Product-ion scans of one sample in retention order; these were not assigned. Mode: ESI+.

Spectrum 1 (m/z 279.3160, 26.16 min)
-----
219.2680[97]
219.1234[999]
205.0964[264]
201.1137[73]
149.1180[628]
-----

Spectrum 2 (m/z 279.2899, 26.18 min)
-----
261.1795[81]
233.1798[36]
219.1250[999]
205.1563[481]
201.1366[225]
194.1531[67]
164.2108[43]
149.0835[328]
-----

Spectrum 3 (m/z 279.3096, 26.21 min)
-----
243.1170[57]
238.0232[34]
219.1139[999]
205.1745[288]
201.1161[363]
159.1003[58]
149.0869[638]
-----

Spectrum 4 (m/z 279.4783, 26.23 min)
-----
219.1481[999]
205.0931[175]
201.1544[142]
149.1481[573]
-----

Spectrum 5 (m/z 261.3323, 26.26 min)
-----
243.1442[999]
233.1625[224]
225.2448[67]
215.1793[395]
201.1064[97]
199.0856[117]
197.2415[34]
-----

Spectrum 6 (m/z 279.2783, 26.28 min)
-----
219.1394[999]
205.1512[201]
201.0935[211]
149.1112[322]
-----

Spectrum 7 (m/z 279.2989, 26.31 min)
-----
260.2109[31]
235.9607[37]
221.1170[42]
219.1227[999]
205.1725[216]
201.0754[60]
149.1309[297]
-----

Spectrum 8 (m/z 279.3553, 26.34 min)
-----
219.1332[999]
205.1975[148]
201.1761[97]
191.1480[35]
149.1332[163]
-----

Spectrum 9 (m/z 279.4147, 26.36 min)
-----
251.9919[36]
219.1268[999]
210.9920[31]
205.1418[131]
201.0824[216]
197.2417[47]
149.1206[495]
-----

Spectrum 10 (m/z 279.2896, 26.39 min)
-----
219.1194[790]
205.0972[385]
204.8622[127]
201.9296[41]
201.1713[324]
177.1699[39]
167.1169[50]
149.0822[999]
-----

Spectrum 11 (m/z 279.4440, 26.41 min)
-----
219.1592[999]
205.1597[286]
201.1130[229]
173.0871[44]
149.1149[624]
-----

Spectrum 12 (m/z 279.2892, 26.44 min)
-----
243.2733[84]
237.2423[56]
219.1033[999]
205.0776[171]
202.1169[65]
201.1239[89]
149.1397[510]
-----

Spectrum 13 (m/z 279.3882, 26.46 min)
-----
261.0233[30]
220.8669[63]
219.1147[999]
205.0733[144]
201.1447[134]
190.8997[35]
149.1327[317]
-----

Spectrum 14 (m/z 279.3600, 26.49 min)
-----
219.1029[999]
205.1557[217]
201.1256[241]
159.0231[39]
149.1346[721]
-----

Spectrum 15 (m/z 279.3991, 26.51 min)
-----
243.0856[32]
219.1330[999]
205.1725[290]
201.0672[86]
149.1374[295]
-----

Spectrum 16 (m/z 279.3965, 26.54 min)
-----
235.1483[30]
219.1290[999]
205.1574[131]
201.1149[142]
149.1393[360]
-----

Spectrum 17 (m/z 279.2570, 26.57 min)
-----
261.2733[43]
219.1248[999]
205.1451[167]
201.1062[97]
149.1178[387]
-----

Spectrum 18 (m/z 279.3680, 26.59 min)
-----
251.0858[31]
233.1945[61]
219.1438[999]
205.1531[115]
201.1619[213]
149.1348[269]
-----

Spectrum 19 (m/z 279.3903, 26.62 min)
-----
233.1114[45]
219.1235[999]
205.2006[73]
201.0915[149]
149.1094[237]
-----

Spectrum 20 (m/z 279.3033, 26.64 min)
-----
261.2897[54]
243.1181[40]
219.1359[999]
205.1333[188]
201.1076[94]
167.0883[57]
149.1031[490]
-----

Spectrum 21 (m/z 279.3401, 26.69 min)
-----
256.0151[39]
219.1387[999]
205.0996[208]
201.1693[54]
200.9652[69]
149.1143[373]
-----

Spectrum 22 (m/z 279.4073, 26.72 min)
-----
219.1458[999]
205.1111[214]
201.0992[142]
149.1215[450]
-----

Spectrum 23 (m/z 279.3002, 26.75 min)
-----
261.2103[32]
237.9631[72]
233.1170[52]
223.1482[31]
220.0855[34]
219.1293[999]
205.1146[168]
201.2079[74]
191.1456[84]
149.1308[488]
-----

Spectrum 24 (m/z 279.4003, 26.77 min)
-----
219.1289[999]
205.1281[224]
201.0829[80]
149.0950[360]
-----

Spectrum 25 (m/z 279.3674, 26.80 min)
-----
220.0856[36]
219.1227[999]
205.1124[198]
201.1667[148]
149.1270[278]
-----

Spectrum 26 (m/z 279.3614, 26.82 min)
-----
250.3044[62]
220.1714[37]
219.1065[999]
205.0929[208]
201.1020[350]
193.9919[48]
187.1485[32]
149.1419[350]
-----

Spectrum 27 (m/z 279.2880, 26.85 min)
-----
221.0177[42]
219.0932[999]
205.1744[339]
201.1478[205]
149.1226[487]
-----

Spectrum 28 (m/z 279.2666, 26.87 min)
-----
261.2423[35]
250.9610[34]
223.0727[56]
221.1793[41]
219.1065[999]
205.1362[138]
201.1106[253]
149.0853[631]
-----

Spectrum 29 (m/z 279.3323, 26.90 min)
-----
219.1284[999]
205.1290[368]
201.1331[290]
194.0811[30]
149.1541[542]
-----

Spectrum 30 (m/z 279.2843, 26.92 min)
-----
261.2418[35]
238.1485[40]
219.1312[999]
205.1292[260]
201.1187[194]
149.0401[400]
139.1169[77]
-----

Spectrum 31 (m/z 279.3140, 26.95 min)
-----
255.8674[49]
251.0698[77]
222.2426[115]
219.1737[999]
205.1991[152]
201.1138[260]
187.2422[32]
149.0655[402]
-----

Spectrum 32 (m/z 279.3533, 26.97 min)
-----
219.1198[999]
205.0683[245]
201.1035[187]
149.1292[334]
-----

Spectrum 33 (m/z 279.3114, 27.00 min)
-----
233.0232[31]
223.2108[35]
219.1390[999]
205.1373[166]
201.1214[85]
149.0982[203]
-----

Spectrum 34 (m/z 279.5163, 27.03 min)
-----
223.0545[32]
219.1241[999]
205.2216[118]
201.1075[138]
191.0715[62]
149.1344[383]
-----

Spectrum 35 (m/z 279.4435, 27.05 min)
-----
219.1206[999]
205.1558[185]
201.1412[195]
150.1342[35]
149.1261[423]
-----

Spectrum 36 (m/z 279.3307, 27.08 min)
-----
256.9605[32]
219.1392[999]
210.8391[54]
205.1559[191]
201.1395[330]
149.1569[425]
-----

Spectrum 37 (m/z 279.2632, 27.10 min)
-----
260.2457[38]
233.1593[67]
223.2030[69]
219.1216[999]
205.0919[190]
201.1286[68]
149.1061[360]
-----

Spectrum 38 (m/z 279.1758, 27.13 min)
-----
236.2421[30]
232.9922[49]
223.2124[31]
221.0229[38]
219.0971[999]
205.1025[125]
201.1643[153]
149.0969[726]
-----

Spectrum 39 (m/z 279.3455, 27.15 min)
-----
236.2420[70]
223.2422[65]
219.1322[999]
205.1494[283]
201.1809[311]
191.1170[52]
149.1248[452]
-----

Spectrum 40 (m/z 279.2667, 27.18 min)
-----
219.1216[999]
205.1162[201]
201.1462[74]
189.1050[39]
184.1795[50]
149.1317[578]
-----

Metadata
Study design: Plant-insect interaction between Tithonia diversifolia and the butterfly Chlosyne lacinia was profiled by untargeted LC-MS/MS. Extracts of plant leaves and of insect feces, larvae, pupae, butterflies and eggs were compared to follow how plant metabolites are processed.
Run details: method: positive mode, ion trap; run type: blank
Dataset: C.lacinia e T. diversifolia
Accession: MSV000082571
